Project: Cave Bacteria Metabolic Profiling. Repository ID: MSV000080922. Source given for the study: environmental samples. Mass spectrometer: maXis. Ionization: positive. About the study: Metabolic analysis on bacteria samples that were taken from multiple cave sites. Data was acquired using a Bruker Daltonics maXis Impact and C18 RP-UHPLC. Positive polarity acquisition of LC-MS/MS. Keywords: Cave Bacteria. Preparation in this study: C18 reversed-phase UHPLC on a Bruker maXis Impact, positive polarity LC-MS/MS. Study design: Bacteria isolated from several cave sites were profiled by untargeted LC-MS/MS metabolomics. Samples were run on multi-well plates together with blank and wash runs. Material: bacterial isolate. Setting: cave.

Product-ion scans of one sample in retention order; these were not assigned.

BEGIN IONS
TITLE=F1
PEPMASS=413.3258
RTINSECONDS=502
60.001 6
75.034 7
89.060 7
100.042 6
101.911 7
102.056 23
103.032 8
107.971 7
118.052 9
119.088 7
137.059 9
144.068 6
161.137 9
162.077 6
172.065 22
184.896 8
189.040 8
190.075 13
193.042 8
195.079 8
199.080 7
200.998 7
212.910 7
214.180 7
221.100 6
232.217 6
245.200 8
298.290 6
314.239 7
327.117 7
329.029 7
351.246 6
373.251 6
410.469 7
411.326 8
413.327 100
END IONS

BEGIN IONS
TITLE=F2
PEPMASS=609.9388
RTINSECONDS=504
99.094 32
105.031 29
109.062 29
127.042 27
130.056 33
148.118 34
159.082 33
167.070 31
186.127 58
199.128 27
206.934 27
215.147 30
217.081 34
249.100 28
262.104 31
270.937 31
296.251 27
313.202 56
321.230 27
325.275 27
327.282 28
331.261 27
371.251 45
389.258 62
390.254 45
392.475 31
447.287 100
448.305 28
496.281 29
505.349 36
516.815 30
528.037 28
563.376 51
564.388 48
606.382 30
608.379 29
END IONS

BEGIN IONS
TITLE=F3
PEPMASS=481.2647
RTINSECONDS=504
95.085 13
118.126 5
121.120 6
123.119 4
125.109 5
130.103 6
135.102 6
137.096 6
140.985 5
150.128 10
159.090 4
172.093 5
179.071 6
179.146 5
181.096 5
181.127 12
207.924 5
226.940 5
234.112 5
236.132 9
240.088 4
247.172 4
255.116 5
256.238 4
272.155 5
275.831 5
281.268 5
316.976 5
339.089 5
342.189 6
365.279 5
366.972 5
398.313 5
400.793 5
466.994 5
481.264 100
END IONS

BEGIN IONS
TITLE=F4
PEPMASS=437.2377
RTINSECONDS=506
93.074 6
107.087 7
119.083 6
135.118 6
140.000 6
140.980 6
161.011 7
170.126 7
181.034 7
184.894 7
189.101 6
198.036 6
211.063 6
220.173 6
221.191 8
226.114 8
237.119 7
252.892 8
267.109 7
268.974 6
273.219 6
274.943 6
279.218 7
282.122 6
300.915 6
321.180 6
329.209 6
331.195 6
333.200 6
359.203 6
360.282 6
391.259 7
396.281 6
423.155 7
435.210 6
437.240 100
END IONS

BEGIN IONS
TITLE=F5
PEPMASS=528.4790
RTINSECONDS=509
86.098 22
95.088 20
118.125 21
119.126 21
147.044 17
148.048 15
149.066 20
155.079 19
156.067 24
163.152 15
165.108 17
179.860 19
184.058 16
184.889 46
185.155 30
193.055 16
202.072 20
202.182 95
213.198 16
214.185 19
238.072 17
255.834 17
260.080 15
271.923 15
274.104 19
282.266 21
285.820 16
298.211 14
312.757 18
344.875 15
358.232 16
381.343 29
385.158 15
445.209 15
525.293 100
526.293 48
END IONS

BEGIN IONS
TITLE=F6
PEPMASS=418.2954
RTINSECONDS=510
119.089 10
121.104 9
123.081 7
131.087 9
144.071 12
156.891 9
158.086 7
184.885 7
187.110 10
195.129 10
197.086 7
203.018 8
213.093 10
232.102 9
234.096 7
234.122 7
236.129 8
249.141 8
254.133 8
265.244 9
289.018 7
291.179 8
292.099 8
306.168 16
308.022 7
308.878 7
310.060 7
326.025 8
338.226 7
339.125 7
344.310 7
359.301 7
363.160 9
372.326 9
373.297 7
418.293 100
END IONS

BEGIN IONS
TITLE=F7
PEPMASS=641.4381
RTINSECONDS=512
99.082 2
151.143 1
160.041 2
170.078 1
175.126 2
177.056 1
186.130 1
215.126 1
215.146 1
233.175 4
253.066 2
273.193 2
278.200 1
283.264 2
301.141 2
313.199 2
319.121 1
335.265 1
346.795 2
367.246 1
373.228 1
389.253 4
390.249 2
447.301 2
503.324 2
533.225 2
545.375 1
563.364 2
573.450 1
621.423 3
633.900 1
634.971 2
638.638 1
639.081 2
639.509 1
641.439 100
END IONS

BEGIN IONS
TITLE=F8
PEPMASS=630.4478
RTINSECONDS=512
75.989 20
97.070 20
117.093 54
149.025 16
175.134 45
186.116 18
194.086 18
197.116 39
233.175 29
268.026 16
283.265 20
295.086 17
313.203 56
331.215 52
371.238 29
377.275 17
387.253 18
389.256 100
390.258 29
429.282 29
445.294 19
447.295 93
448.306 35
448.357 32
503.322 32
505.341 98
506.335 35
507.355 23
546.387 22
563.378 81
564.379 52
565.382 23
603.411 20
619.405 24
621.430 82
622.416 20
END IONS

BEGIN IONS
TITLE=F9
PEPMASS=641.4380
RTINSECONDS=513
115.076 2
117.091 2
158.076 2
158.118 1
159.090 1
184.896 1
186.122 1
187.138 1
217.086 1
233.177 1
251.197 1
284.776 1
284.815 1
327.236 1
331.211 1
375.193 1
389.252 3
390.257 2
445.279 1
447.296 4
448.295 2
504.329 1
505.339 4
505.405 1
506.339 2
520.137 1
546.382 1
563.072 1
563.379 2
591.265 1
621.428 2
639.631 1
641.438 100
END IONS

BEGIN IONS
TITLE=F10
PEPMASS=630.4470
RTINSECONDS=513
87.046 12
117.091 64
118.095 12
157.121 11
169.057 9
172.097 11
175.134 26
186.126 29
197.116 12
233.176 64
255.154 11
273.172 10
291.213 10
313.199 35
331.209 19
333.214 13
371.240 12
389.254 100
390.260 19
429.286 13
445.279 23
446.289 9
447.293 90
448.295 41
487.326 20
505.336 88
506.337 11
534.349 10
545.361 11
563.382 38
564.385 27
565.419 12
619.393 10
621.422 29
622.429 10
623.424 11
END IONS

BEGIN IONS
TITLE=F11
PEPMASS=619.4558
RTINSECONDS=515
87.044 43
88.050 22
101.066 24
108.086 56
115.076 56
116.082 35
117.048 22
117.090 53
157.126 29
158.128 36
175.134 57
177.137 23
223.099 31
239.088 48
245.945 26
254.120 23
279.166 27
329.957 29
331.952 30
351.966 33
379.103 23
393.975 34
395.964 20
415.978 22
451.229 30
463.367 23
475.994 25
477.991 59
495.976 20
497.326 20
506.271 33
540.009 100
558.021 22
563.355 42
617.412 27
617.467 36
END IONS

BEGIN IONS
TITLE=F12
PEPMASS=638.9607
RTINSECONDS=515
107.054 17
117.091 42
131.024 20
133.109 17
157.121 30
175.138 30
186.128 21
215.150 18
233.176 19
301.137 34
303.254 20
313.204 24
331.214 34
371.237 36
389.254 49
390.252 47
419.051 22
424.217 21
445.278 20
447.294 46
448.294 25
465.246 21
505.346 44
517.353 19
525.280 29
528.251 19
535.333 19
561.362 31
563.374 40
576.386 28
577.386 21
578.355 20
600.976 19
621.428 22
636.408 100
637.397 81
END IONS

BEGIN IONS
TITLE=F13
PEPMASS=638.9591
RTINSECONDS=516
100.086 23
105.060 22
109.100 22
117.092 48
118.104 24
157.123 32
175.134 40
186.125 39
195.065 23
233.084 23
233.175 24
251.094 22
274.960 22
284.821 34
313.197 47
330.156 43
378.152 22
389.252 100
390.261 29
405.218 25
413.277 23
447.294 40
448.290 28
503.326 33
505.340 36
524.812 26
546.370 23
563.381 45
588.605 22
621.416 28
625.475 26
634.861 24
635.233 36
636.403 40
636.521 25
637.408 47
END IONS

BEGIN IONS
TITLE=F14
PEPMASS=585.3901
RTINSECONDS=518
117.074 10
153.055 18
161.097 9
172.097 12
173.094 9
174.126 11
182.082 11
184.887 11
194.117 9
205.125 9
205.172 17
209.098 9
237.118 13
260.134 10
262.115 10
271.183 15
278.141 10
289.197 19
293.169 10
309.131 11
335.195 11
336.206 12
362.239 12
388.248 10
413.240 12
421.259 100
422.263 34
423.266 10
473.262 10
519.266 15
520.266 10
525.371 14
526.366 10
528.334 18
583.292 20
585.387 69
END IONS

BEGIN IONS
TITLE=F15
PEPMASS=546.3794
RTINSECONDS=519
101.006 2
172.096 2
179.073 2
189.130 5
197.083 3
199.110 2
207.066 4
217.123 2
225.077 6
226.084 4
235.134 3
265.065 3
268.110 2
276.158 3
304.117 5
322.129 9
323.130 6
336.176 3
359.225 2
377.195 5
378.200 2
378.233 5
417.242 2
432.232 7
434.255 48
435.257 11
437.218 4
438.220 2
442.809 2
481.269 2
489.321 5
490.321 3
503.337 2
543.386 3
544.358 3
546.378 100
END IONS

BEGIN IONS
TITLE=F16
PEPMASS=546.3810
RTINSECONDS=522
98.071 6
133.086 5
135.116 5
179.072 7
210.082 10
219.194 5
233.156 6
237.112 6
248.868 5
251.144 5
258.150 6
307.297 6
322.129 6
322.165 9
323.130 13
334.205 5
343.211 5
377.193 7
378.223 8
392.250 6
416.256 5
431.310 6
433.239 5
434.252 31
435.257 8
436.268 10
436.793 5
437.222 7
438.248 5
481.260 8
481.303 6
488.895 7
489.325 8
543.381 9
544.376 10
546.381 100
END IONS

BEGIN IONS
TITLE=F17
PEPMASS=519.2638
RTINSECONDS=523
109.068 2
111.125 2
138.969 2
142.941 2
151.075 2
159.009 2
172.096 2
175.112 2
195.070 3
202.137 2
225.048 2
230.111 4
238.115 2
247.103 3
250.179 2
251.050 7
266.106 2
266.141 6
275.175 3
280.156 2
307.115 8
308.109 5
344.989 2
363.173 12
363.236 2
364.176 3
374.162 2
405.237 3
406.225 4
419.233 2
476.297 3
490.373 3
516.331 6
517.219 6
517.365 10
519.263 100
END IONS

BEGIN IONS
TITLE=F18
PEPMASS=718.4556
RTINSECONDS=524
260.177 3
261.005 3
270.153 5
288.163 6
306.178 4
332.156 3
334.168 8
335.166 5
352.178 4
371.201 4
375.165 3
392.236 4
461.225 3
486.282 11
487.289 3
498.134 3
519.264 14
520.282 6
524.358 3
544.295 3
546.307 20
547.303 6
598.414 7
599.407 4
606.333 6
607.341 3
655.422 4
658.432 23
659.437 14
661.383 3
661.421 4
661.453 4
715.460 4
715.807 4
716.447 18
718.455 100
END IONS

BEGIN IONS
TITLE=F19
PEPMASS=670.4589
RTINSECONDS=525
99.082 2
140.033 2
152.066 2
157.111 3
172.100 4
199.100 2
202.121 2
233.179 2
270.187 3
283.263 2
288.202 2
300.204 2
301.158 3
311.302 2
313.204 2
315.206 5
343.209 8
361.212 7
379.233 2
388.245 2
389.251 5
391.264 3
421.262 4
422.268 2
435.383 2
447.291 4
499.208 2
500.898 2
505.344 2
506.351 3
563.379 2
564.393 2
611.407 2
667.435 2
668.397 3
670.460 100
END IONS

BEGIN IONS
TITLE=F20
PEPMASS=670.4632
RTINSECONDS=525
117.092 3
175.133 4
179.094 2
184.893 2
196.117 2
198.070 2
220.174 2
233.178 2
256.209 2
267.182 2
299.209 2
306.157 2
315.034 2
315.209 2
325.189 2
332.184 3
333.195 2
343.203 4
361.215 3
388.250 2
389.251 5
390.256 2
391.262 2
421.261 3
447.298 4
448.303 2
505.341 3
506.336 2
519.272 2
596.723 2
603.414 2
621.426 2
662.188 2
667.287 2
667.405 4
670.464 100
END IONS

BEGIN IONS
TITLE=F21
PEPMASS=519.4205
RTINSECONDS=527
86.099 1
128.109 2
172.100 1
176.148 1
188.092 1
194.099 1
200.864 1
213.202 1
214.195 1
216.105 1
230.233 1
251.049 2
252.059 1
262.107 1
307.109 2
318.239 1
335.918 1
359.771 1
362.194 1
363.178 4
364.183 1
377.297 1
395.369 3
396.377 1
397.383 1
417.350 10
418.144 1
418.353 2
419.239 1
448.326 1
467.440 1
501.437 1
502.053 1
517.016 1
517.227 1
519.420 100
END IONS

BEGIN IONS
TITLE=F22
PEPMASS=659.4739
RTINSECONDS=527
99.089 13
108.088 14
115.076 22
117.093 82
157.126 18
175.136 38
182.080 21
197.117 22
233.181 19
255.167 25
271.153 14
309.114 15
313.205 37
314.210 16
331.211 65
332.220 14
389.256 98
390.263 26
429.295 29
444.777 14
446.472 13
447.301 100
448.300 27
497.288 14
505.343 75
506.348 23
519.266 27
520.271 16
545.380 26
561.376 21
563.383 66
564.386 22
600.455 15
603.412 21
619.419 16
621.423 69
END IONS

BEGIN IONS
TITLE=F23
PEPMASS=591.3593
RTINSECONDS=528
108.102 13
172.106 12
183.117 13
188.168 13
202.906 13
223.107 20
226.149 13
235.137 37
237.133 13
245.122 22
251.140 19
253.152 22
263.131 29
264.132 21
269.158 21
278.149 13
281.144 16
282.141 13
286.146 20
304.161 25
322.169 53
323.173 13
337.213 18
350.165 37
368.189 13
374.299 13
401.222 13
424.337 13
425.250 13
479.240 17
480.297 18
492.382 13
531.344 19
532.341 16
588.335 14
591.359 100
END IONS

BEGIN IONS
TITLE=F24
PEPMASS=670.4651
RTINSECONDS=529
117.094 2
157.121 1
172.099 2
175.135 1
184.896 1
186.123 1
289.163 1
331.214 1
332.219 1
343.209 1
353.697 1
361.227 1
388.249 1
389.257 2
421.258 1
429.283 1
447.300 2
448.650 1
497.271 1
499.305 1
505.346 2
506.347 1
563.387 1
564.398 1
622.424 1
667.405 1
668.294 1
668.418 1
670.465 100
END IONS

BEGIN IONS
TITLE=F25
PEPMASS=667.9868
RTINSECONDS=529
117.093 29
137.109 23
157.102 22
171.018 21
174.096 21
175.135 31
177.120 23
233.178 29
309.191 20
311.297 25
315.165 21
325.199 21
331.217 49
371.250 33
389.256 48
429.282 31
433.261 20
439.418 20
447.299 100
497.285 24
498.287 39
503.333 60
505.342 42
505.400 22
524.488 21
531.129 21
563.376 28
607.434 31
608.447 29
621.419 41
623.408 21
656.407 27
666.413 22
666.453 34
END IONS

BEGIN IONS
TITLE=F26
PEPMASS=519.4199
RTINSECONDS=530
86.098 4
86.907 1
128.109 2
151.079 1
157.104 1
163.028 1
213.197 2
220.104 1
240.090 1
251.048 1
252.054 1
267.836 1
297.105 1
307.110 2
308.129 1
318.248 2
327.047 1
339.790 1
363.178 2
364.182 1
398.161 1
404.813 1
409.224 1
417.349 5
418.352 1
419.356 1
420.263 1
431.365 4
432.367 2
440.218 1
450.753 1
476.196 1
516.352 1
517.228 3
517.550 1
519.419 100
END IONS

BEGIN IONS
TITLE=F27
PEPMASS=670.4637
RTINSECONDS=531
117.092 1
157.126 1
175.131 1
186.129 1
205.189 1
254.106 1
267.163 1
297.109 1
313.202 1
321.178 1
328.184 1
331.216 1
361.226 1
379.231 1
389.246 1
390.259 1
403.095 1
409.317 1
445.284 1
447.300 4
471.311 1
505.341 1
519.417 1
541.055 1
563.386 2
564.395 1
582.509 1
611.252 1
622.433 1
649.989 1
660.435 1
667.406 1
667.494 1
668.309 1
668.407 1
670.464 100
END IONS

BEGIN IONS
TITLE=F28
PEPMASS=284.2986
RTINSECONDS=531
88.078 26
100.116 13
102.095 13
115.972 10
116.111 10
118.977 12
121.101 9
123.122 10
130.121 11
135.082 12
135.117 9
142.166 12
144.143 15
154.081 10
157.109 10
167.151 13
182.107 10
186.196 9
189.128 12
192.877 13
193.100 10
195.083 10
198.112 10
199.893 10
201.126 9
212.876 12
213.169 11
225.089 9
226.896 10
233.904 12
243.264 12
246.917 12
249.931 13
267.228 13
282.228 11
284.297 100
END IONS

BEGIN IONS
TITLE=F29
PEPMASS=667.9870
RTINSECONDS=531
117.095 65
130.090 36
175.002 34
175.139 81
176.148 40
186.131 87
190.913 36
197.125 57
199.146 33
215.147 33
233.179 50
237.960 34
243.150 35
311.298 44
313.202 34
331.211 79
333.224 38
388.254 47
389.254 56
390.257 59
421.276 55
429.289 47
435.291 39
447.299 100
448.294 43
505.345 90
562.370 33
563.388 98
588.821 36
607.453 54
621.415 36
622.035 33
END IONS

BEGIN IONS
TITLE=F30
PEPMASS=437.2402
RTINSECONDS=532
90.025 6
107.071 8
113.019 6
114.057 7
114.089 6
137.095 8
145.103 6
154.852 7
158.084 10
172.988 5
178.055 6
184.892 10
186.119 6
191.039 6
192.986 6
195.113 6
196.186 6
197.114 6
214.262 7
218.922 7
219.028 7
247.138 6
260.162 7
260.970 6
292.977 6
303.079 7
313.173 6
351.147 6
389.312 6
389.376 6
391.242 6
392.288 6
423.202 6
429.304 6
435.292 10
437.239 100
END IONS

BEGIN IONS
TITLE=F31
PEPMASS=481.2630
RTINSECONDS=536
59.981 7
97.100 8
99.044 6
113.133 7
116.070 6
118.081 6
140.064 6
165.194 6
166.005 6
172.099 10
184.888 6
186.114 7
186.893 6
194.081 6
195.137 6
219.068 7
227.180 7
242.129 6
247.053 6
255.221 6
269.127 7
272.149 6
293.210 6
317.170 6
341.032 6
343.219 7
347.201 6
372.457 6
391.177 7
414.280 6
422.350 6
449.350 6
463.440 7
469.235 6
479.259 11
481.265 100
END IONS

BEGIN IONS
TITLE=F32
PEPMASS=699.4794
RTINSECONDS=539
95.088 3
107.974 4
121.067 3
184.898 3
203.182 3
237.027 3
247.087 3
252.130 3
273.965 3
283.108 3
288.150 3
295.121 3
301.074 2
306.162 3
309.146 2
321.151 3
331.204 3
333.192 3
334.157 3
347.252 3
371.233 2
372.230 3
373.039 3
396.712 3
433.732 3
468.287 3
503.332 3
535.323 3
563.378 3
583.412 3
621.436 3
621.498 3
628.335 3
676.604 3
677.132 3
699.478 100
END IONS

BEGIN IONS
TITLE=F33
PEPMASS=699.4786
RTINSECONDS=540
99.078 1
115.077 2
117.091 3
119.093 1
123.116 1
151.077 1
172.096 2
175.132 1
186.123 2
229.853 1
252.121 1
254.094 1
284.812 2
308.172 1
313.206 5
316.115 1
316.144 2
331.205 2
331.235 1
335.161 2
336.202 1
360.771 1
371.252 1
389.252 2
429.289 1
447.294 3
505.333 2
506.345 2
558.228 1
588.497 1
615.535 1
621.195 1
621.432 2
623.416 2
679.463 2
699.477 100
END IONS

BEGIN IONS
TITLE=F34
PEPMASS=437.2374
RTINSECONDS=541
97.099 4
116.071 6
133.099 4
154.092 5
158.095 4
167.080 4
171.112 5
172.099 4
180.078 5
184.893 5
186.116 6
186.887 4
196.026 4
197.135 5
198.077 5
202.106 4
203.037 5
203.077 4
208.027 4
223.806 5
234.935 5
242.146 4
270.321 5
282.830 5
301.222 4
310.791 4
320.919 5
325.274 5
325.346 4
378.201 4
388.335 4
390.286 5
405.345 5
435.218 9
435.311 6
437.239 100
END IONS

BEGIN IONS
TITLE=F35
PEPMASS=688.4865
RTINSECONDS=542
77.924 15
108.085 26
115.075 22
117.091 64
157.119 15
175.135 47
177.118 25
186.121 23
190.906 19
197.115 16
211.144 20
215.169 15
255.158 19
284.815 19
313.195 33
314.202 14
331.209 46
331.339 16
371.241 32
389.251 59
390.253 32
429.290 27
447.295 73
448.303 17
487.332 20
493.435 15
503.317 41
505.337 100
505.386 21
507.345 22
561.358 23
563.378 59
564.382 31
621.421 55
622.426 18
679.465 37
END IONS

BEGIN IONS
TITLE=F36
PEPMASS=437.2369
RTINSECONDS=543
87.049 12
107.979 8
121.102 8
135.118 8
149.133 9
151.059 6
161.099 8
161.134 7
173.100 8
179.150 7
181.122 7
184.891 14
185.999 7
202.105 12
207.099 9
210.036 7
214.042 7
217.127 8
228.210 7
235.145 7
244.845 8
253.878 8
258.859 7
263.204 7
304.237 6
321.236 7
324.235 7
328.177 8
349.187 7
369.228 7
389.271 11
418.366 7
421.017 8
434.335 9
435.342 7
437.237 100
END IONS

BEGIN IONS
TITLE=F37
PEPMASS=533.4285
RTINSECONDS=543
86.095 2
86.871 1
87.100 1
95.088 1
128.107 2
158.087 1
161.136 1
165.053 1
168.070 1
172.100 1
174.874 1
185.081 2
195.119 1
211.061 1
213.193 2
251.060 1
284.811 1
297.852 1
300.975 1
320.935 1
333.263 2
365.288 1
376.906 1
393.276 1
404.332 1
409.379 2
409.448 1
431.188 1
431.279 1
431.358 9
432.365 2
433.358 1
480.777 1
483.837 1
531.522 1
533.427 100
END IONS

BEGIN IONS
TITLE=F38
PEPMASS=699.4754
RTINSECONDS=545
97.907 1
117.094 2
118.090 1
157.106 2
175.135 2
184.893 1
186.129 1
187.044 1
216.921 1
233.168 1
240.096 1
257.102 1
331.209 2
389.256 3
391.321 1
447.292 2
448.292 1
487.309 1
493.354 1
505.348 2
533.423 1
563.376 2
588.962 1
606.109 1
621.412 2
643.434 1
697.291 1
699.475 100
END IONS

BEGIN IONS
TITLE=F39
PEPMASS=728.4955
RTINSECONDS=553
117.093 2
146.990 3
162.904 2
175.133 4
184.891 3
195.008 2
213.103 2
252.135 3
252.874 2
291.085 2
300.200 2
311.113 4
341.088 2
343.349 2
344.773 2
346.784 2
347.180 2
352.929 2
366.151 2
389.253 7
446.711 4
447.288 4
449.305 3
499.306 3
563.377 2
564.397 2
621.427 2
622.426 3
649.469 2
650.528 2
671.464 3
679.421 2
681.429 2
720.890 3
721.413 3
728.496 100
END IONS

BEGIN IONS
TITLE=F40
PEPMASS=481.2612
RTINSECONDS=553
79.971 8
130.080 6
144.071 8
151.147 8
161.060 6
168.137 7
172.098 6
183.088 7
186.104 7
195.116 8
205.095 9
221.083 7
222.001 6
223.098 6
226.247 7
227.154 7
241.132 6
249.205 7
254.099 13
262.083 8
270.886 7
284.808 6
307.264 6
320.722 7
334.392 7
335.148 9
387.370 6
393.214 10
418.178 6
425.445 7
435.358 7
446.717 8
461.432 7
479.248 15
479.341 7
481.260 100
END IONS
